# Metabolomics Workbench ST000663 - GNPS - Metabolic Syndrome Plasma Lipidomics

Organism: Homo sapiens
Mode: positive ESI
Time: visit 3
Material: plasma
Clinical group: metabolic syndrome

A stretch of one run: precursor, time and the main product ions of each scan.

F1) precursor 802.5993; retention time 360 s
#peak_mz	Relative intensity
184.0747	27
203.1429	2
219.1755	36
220.1800	22
504.3445	4
619.4737	29
743.4200	5
743.4622	21
744.4979	5
744.5558	70
783.5639	5
785.5392	16
802.5882	100

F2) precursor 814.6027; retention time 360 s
#peak_mz	Relative intensity
184.0733	20
627.5211	2
627.5460	4
628.5077	3
628.5442	7
629.5408	27
673.4925	3
673.5224	7
673.5457	3
695.4573	3
754.5295	4
754.5569	3
756.5521	100

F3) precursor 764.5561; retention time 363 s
#peak_mz	Relative intensity
184.0742	17
337.2740	3
579.5336	1
623.5027	36
764.5527	100

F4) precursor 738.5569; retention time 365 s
#peak_mz	Relative intensity
86.0958	1
184.0724	5
311.2536	1
313.2745	3
331.2468	2
423.2368	2
476.3081	4
478.3361	3
549.4855	18
555.4937	6
597.4738	16
597.5001	2
597.5209	2
640.4417	3
679.4885	1
679.5134	2
684.4559	2
721.4791	1
738.5562	100

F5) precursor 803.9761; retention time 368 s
#peak_mz	Relative intensity
184.0743	69
185.0775	7
413.2685	9
603.5292	3
782.5684	100
783.5745	91
784.5721	4

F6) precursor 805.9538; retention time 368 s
#peak_mz	Relative intensity
184.0741	100
600.5041	2
621.4732	3
622.4861	20
645.4906	3
745.4662	4
746.4793	20
769.4709	2
782.5731	18
783.5688	3
784.5753	3
785.5832	3
803.9758	4
804.0142	3

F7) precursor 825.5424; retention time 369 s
#peak_mz	Relative intensity
184.0733	8
186.0828	1
367.1906	3
478.3051	1
478.3314	10
526.3266	1
550.3276	14
623.4893	1
623.5091	6
653.1965	1
661.4370	3
697.4224	6
712.2780	1
785.4338	2
806.5583	8
807.5415	1
807.5662	6
807.5917	1
808.5414	1
808.5854	10
809.5882	4
825.5413	100

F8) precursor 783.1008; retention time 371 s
#peak_mz	Relative intensity
86.0980	4
125.0003	9
184.0734	100
496.3396	3
780.0547	6

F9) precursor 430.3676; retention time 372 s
#peak_mz	Relative intensity
108.0768	5
136.0739	16
136.0848	3
150.0934	6
164.0704	17
166.0898	15
178.0844	8
189.0922	8
430.3667	100

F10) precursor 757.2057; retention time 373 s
#peak_mz	Relative intensity
124.9988	2
184.0731	100
185.0782	6
502.3317	3

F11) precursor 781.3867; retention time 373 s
#peak_mz	Relative intensity
125.0003	3
184.0728	91
185.0778	16
186.0787	7
496.3429	3
502.3429	3
575.5031	4
597.4850	3
598.4857	4
721.4810	2
722.4816	4
745.4855	2
758.5648	42
759.5689	74
760.5742	100
761.5759	72
762.5737	23

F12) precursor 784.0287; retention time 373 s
#peak_mz	Relative intensity
86.0979	2
125.0003	6
184.0737	100
185.0767	23
781.0575	5

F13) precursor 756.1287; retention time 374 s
#peak_mz	Relative intensity
86.0947	3
125.0005	3
184.0724	100
188.1788	5
554.5268	2

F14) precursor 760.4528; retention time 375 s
#peak_mz	Relative intensity
86.0974	2
124.9997	4
184.0733	100
185.0764	23
186.0782	6

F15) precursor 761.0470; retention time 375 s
#peak_mz	Relative intensity
86.0975	2
125.0000	5
184.0734	100
185.0763	35
186.0777	14
758.1333	4

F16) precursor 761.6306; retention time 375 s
#peak_mz	Relative intensity
124.9993	3
184.0736	100
185.0766	42
186.0774	29
187.0802	3
759.1302	5

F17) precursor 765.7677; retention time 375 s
#peak_mz	Relative intensity
580.5344	28
623.5012	8
624.5049	100

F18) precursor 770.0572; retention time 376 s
#peak_mz	Relative intensity
184.0733	48
185.0784	8
186.0772	3
478.3249	6
502.3245	11
575.5089	5
597.4769	8
597.5037	3
598.4903	2
598.5054	4
721.4716	18
721.5040	2
722.4840	10
758.5649	100
759.5699	60
759.6194	4
760.5570	12
760.5852	17
761.5461	2
761.5763	17
762.5722	18
763.5777	7
767.1232	4
770.0560	19

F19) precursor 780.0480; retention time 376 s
#peak_mz	Relative intensity
184.0730	60
185.0757	5
758.5669	100
759.5701	99
760.5748	15

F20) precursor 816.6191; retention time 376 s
#peak_mz	Relative intensity
184.0727	19
758.5669	100
782.5700	3
808.5767	3

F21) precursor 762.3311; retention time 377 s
#peak_mz	Relative intensity
86.0979	2
125.0007	6
184.0732	100
185.0764	35
186.0778	32
187.0814	7
758.5662	7
759.5691	7
760.5905	2

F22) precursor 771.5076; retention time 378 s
#peak_mz	Relative intensity
125.0000	3
184.0737	100
185.0774	11
186.0737	2
502.3262	8
503.3387	2
575.4810	3
582.5521	4
602.5143	3
758.5674	63
758.5964	13
758.6195	3
759.5694	48
760.5725	20
760.5888	3
761.5883	6
766.5606	8

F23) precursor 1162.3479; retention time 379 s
#peak_mz	Relative intensity
184.0731	8
758.5670	100
759.5715	7
782.5698	13
783.5649	3
784.5804	13
808.5838	46
1162.3472	4

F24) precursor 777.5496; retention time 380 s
#peak_mz	Relative intensity
184.0729	4
184.0829	1
478.3282	15
502.3385	19
504.1091	2
504.3341	1
521.3124	3
649.4240	9
737.4528	3
758.5603	1
759.5888	2
759.6063	2
768.5399	3
777.5395	100

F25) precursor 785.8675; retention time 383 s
#peak_mz	Relative intensity
86.0980	4
125.0005	9
184.0737	100
184.9623	3
185.0763	40
522.3531	2
523.3589	3
602.5176	2
783.0669	17

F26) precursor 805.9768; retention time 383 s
#peak_mz	Relative intensity
184.0734	48
185.0777	4
747.5700	4
758.5604	2
784.5809	99
785.5842	100
786.5887	4

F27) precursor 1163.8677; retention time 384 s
#peak_mz	Relative intensity
184.0730	9
758.5657	51
759.5718	23
783.5763	2
784.5819	100
785.5844	59
809.5771	2

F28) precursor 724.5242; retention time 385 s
#peak_mz	Relative intensity
161.1349	2
175.1436	1
303.2659	2
335.2587	10
337.2759	50
388.2423	2
388.2633	29
583.5140	26
724.5202	100

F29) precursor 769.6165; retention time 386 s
#peak_mz	Relative intensity
184.0731	3
579.5329	15
580.5364	100
752.5497	9

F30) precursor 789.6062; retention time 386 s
#peak_mz	Relative intensity
86.0988	1
184.0731	12
185.0779	4
186.0823	5
187.0811	4
188.0858	1
580.5472	2
601.5103	2
604.5428	2
606.5433	1
735.4986	1
758.5361	1
759.5763	5
772.5645	2
784.5911	3
785.5903	9
786.6070	2
789.5961	100

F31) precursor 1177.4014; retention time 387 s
#peak_mz	Relative intensity
184.0730	8
784.5824	100
785.5851	90
786.5883	25

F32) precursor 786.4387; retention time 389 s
#peak_mz	Relative intensity
125.0003	4
184.0741	100
185.0770	20
186.0787	5

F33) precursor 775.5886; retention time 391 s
#peak_mz	Relative intensity
184.0737	18
185.0766	5
186.0769	4
187.0801	1
504.3200	1
625.5277	1
634.5325	1
758.5641	1
759.5618	1
766.5728	6
767.5718	3
775.5916	100

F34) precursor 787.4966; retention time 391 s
#peak_mz	Relative intensity
125.0009	3
184.0741	81
185.0770	18
186.0781	10
772.5828	100
773.5832	5
784.5809	99
785.5845	6

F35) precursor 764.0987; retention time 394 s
#peak_mz	Relative intensity
124.9937	2
184.0733	100
185.0771	23
186.0811	8
479.3451	4
530.5190	12
553.2740	2
559.5109	3
571.5193	3
579.5366	68
611.4829	5
705.4794	11
732.6187	4
734.5693	17
734.6064	4
735.5699	26
735.5980	4
736.5222	6
736.5825	31
737.5776	19
738.5870	5
742.5858	76
743.5690	35
744.5798	13
753.5547	8
754.5876	13
764.1094	3

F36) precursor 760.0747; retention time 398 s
#peak_mz	Relative intensity
125.0004	3
184.0736	100
185.0759	8
186.0773	2

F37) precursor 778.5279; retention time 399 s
#peak_mz	Relative intensity
124.9992	2
184.0732	34
185.0771	3
478.3332	4
496.3539	2
500.2753	2
504.3366	2
577.5287	2
637.5105	3
760.5793	100
761.5875	89
762.5851	2
769.6004	2
772.5821	3
778.5245	3

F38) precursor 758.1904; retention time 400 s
#peak_mz	Relative intensity
124.9999	3
184.0735	100
739.6060	3

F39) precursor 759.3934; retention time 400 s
#peak_mz	Relative intensity
86.0987	2
124.9983	4
184.0731	100
185.0764	15

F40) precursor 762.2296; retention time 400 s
#peak_mz	Relative intensity
86.0977	3
125.0003	5
184.0733	100
185.0762	23
759.1307	4

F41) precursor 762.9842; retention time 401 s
#peak_mz	Relative intensity
86.0974	2
124.9999	6
184.0729	100
185.0759	46
186.0772	19
760.1403	7

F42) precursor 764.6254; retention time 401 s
#peak_mz	Relative intensity
184.0730	100
185.0768	41
186.0776	42
187.0789	8
579.5357	43
762.1569	6
762.5836	8

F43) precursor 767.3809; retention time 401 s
#peak_mz	Relative intensity
117.0690	6
184.0723	100
185.0795	7
579.5306	16
583.5041	4
625.5244	21
625.5565	21
626.5169	77
756.5569	23
757.6163	28
757.6539	5
758.5768	9
760.5811	47
760.6047	21

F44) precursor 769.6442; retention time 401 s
#peak_mz	Relative intensity
184.0733	50
185.0756	5
760.5840	100
761.5873	58

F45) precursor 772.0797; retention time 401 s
#peak_mz	Relative intensity
86.0980	2
124.9994	3
146.9808	3
184.0731	100
185.0757	14
186.0760	4
478.3277	2
504.3417	3
599.5064	8
600.4813	3
723.4906	10
723.5295	2
724.4996	5
760.5841	44
761.5921	31
762.5909	8
763.5954	10
764.6038	8
765.6037	2
769.1263	5
772.0765	10

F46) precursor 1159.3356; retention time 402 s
#peak_mz	Relative intensity
184.0733	9
760.5822	71
761.5848	100
762.5870	67
763.5920	21
764.5890	3
795.6000	2
796.6009	2
798.5999	2
834.5994	3
1159.3434	40

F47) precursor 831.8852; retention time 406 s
#peak_mz	Relative intensity
184.0731	42
185.0759	3
810.5973	100
811.5995	100

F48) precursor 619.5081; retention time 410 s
#peak_mz	Relative intensity
237.1306	1
243.0997	3
297.1524	11
299.1654	8
341.2083	4
353.2103	15
395.2373	3
395.2625	3
479.3524	3
507.3827	6
563.4244	7
563.4460	6
591.4957	1
601.4899	4
619.5077	100

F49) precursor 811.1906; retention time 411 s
#peak_mz	Relative intensity
86.0977	3
124.9999	6
184.0732	100
524.3703	2
807.9925	5

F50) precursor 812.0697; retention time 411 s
#peak_mz	Relative intensity
86.0977	2
125.0002	5
184.0733	100
185.0763	19
808.9998	4

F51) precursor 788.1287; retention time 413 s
#peak_mz	Relative intensity
86.0981	4
125.0005	8
184.0736	100
185.0764	29
785.0732	6
